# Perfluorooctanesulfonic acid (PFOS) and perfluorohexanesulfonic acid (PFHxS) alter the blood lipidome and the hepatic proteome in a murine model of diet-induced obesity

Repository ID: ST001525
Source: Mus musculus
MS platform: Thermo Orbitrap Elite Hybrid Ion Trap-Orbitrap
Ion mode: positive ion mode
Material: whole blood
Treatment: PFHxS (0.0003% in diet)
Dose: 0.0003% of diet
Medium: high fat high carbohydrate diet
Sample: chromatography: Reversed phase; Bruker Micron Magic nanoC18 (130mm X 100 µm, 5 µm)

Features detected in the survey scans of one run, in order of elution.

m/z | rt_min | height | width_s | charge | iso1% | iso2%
367.336 | 51.42 | 3.6e3 | 37 | - | - | -
383.330 | 51.49 | 6.2e3 | 41 | - | - | -
369.122 | 51.56 | 1.2e4 | 37 | 1 | 17 | -
359.063 | 51.63 | 1.4e4 | 50 | - | - | -
393.297 | 51.63 | 4.3e3 | 29 | - | - | -
369.086 | 51.63 | 3.6e3 | 35 | - | - | -
650.520 | 51.63 | 2.0e3 | 66 | - | - | -
468.308 | 51.71 | 2.1e4 | 49 | 1 | 22 | -
546.487 | 51.71 | 2.8e3 | 84 | - | - | -
363.196 | 51.71 | 2.7e3 | 56 | - | - | -
450.298 | 51.78 | 5.5e3 | 34 | - | - | -
364.261 | 51.78 | 3.5e3 | 37 | - | - | -
631.564 | 51.78 | 2.5e3 | 79 | - | - | -
430.913 | 51.97 | 3.8e3 | 34 | - | - | -
526.328 | 52.00 | 2.3e4 | 33 | 1 | 29 | -
357.146 | 52.00 | 4.0e3 | 88 | - | - | -
385.178 | 52.00 | 3.1e3 | 58 | - | - | -
622.513 | 52.00 | 1.8e3 | 28 | - | - | -
502.330 | 52.03 | 1.6e4 | 88 | 1 | 24 | -
550.328 | 52.03 | 4.9e3 | 25 | 1 | 34 | -
623.502 | 52.03 | 3.9e3 | 93 | - | - | -
361.273 | 52.03 | 2.8e3 | 46 | - | - | -
507.247 | 52.03 | 1.8e3 | 25 | - | - | -
690.562 | 52.03 | 1.1e3 | 33 | - | - | -
525.374 | 52.05 | 1.3e3 | 94 | - | - | -
504.306 | 52.11 | 3.6e3 | 50 | - | - | -
591.324 | 52.11 | 1.4e3 | 13 | - | - | -
420.992 | 52.11 | 1.4e3 | 38 | - | - | -
670.185 | 52.11 | 1.1e3 | 21 | - | - | -
744.589 | 52.11 | 9.7e2 | 21 | - | - | -
678.469 | 52.18 | 1.8e3 | 88 | - | - | -
580.123 | 52.18 | 1.0e3 | 41 | - | - | -
464.314 | 52.25 | 5.6e3 | 85 | 1 | 26 | -
786.654 | 52.25 | 1.5e3 | 72 | - | - | -
618.375 | 52.25 | 1.4e3 | 75 | - | - | -
483.247 | 52.25 | 1.2e3 | 28 | - | - | -
838.629 | 52.25 | 1.2e3 | 49 | - | - | -
489.092 | 52.25 | 1.1e3 | 24 | - | - | -
705.580 | 52.25 | 1.0e3 | 33 | - | - | -
655.315 | 52.33 | 4.0e3 | 72 | 1 | 45 | -
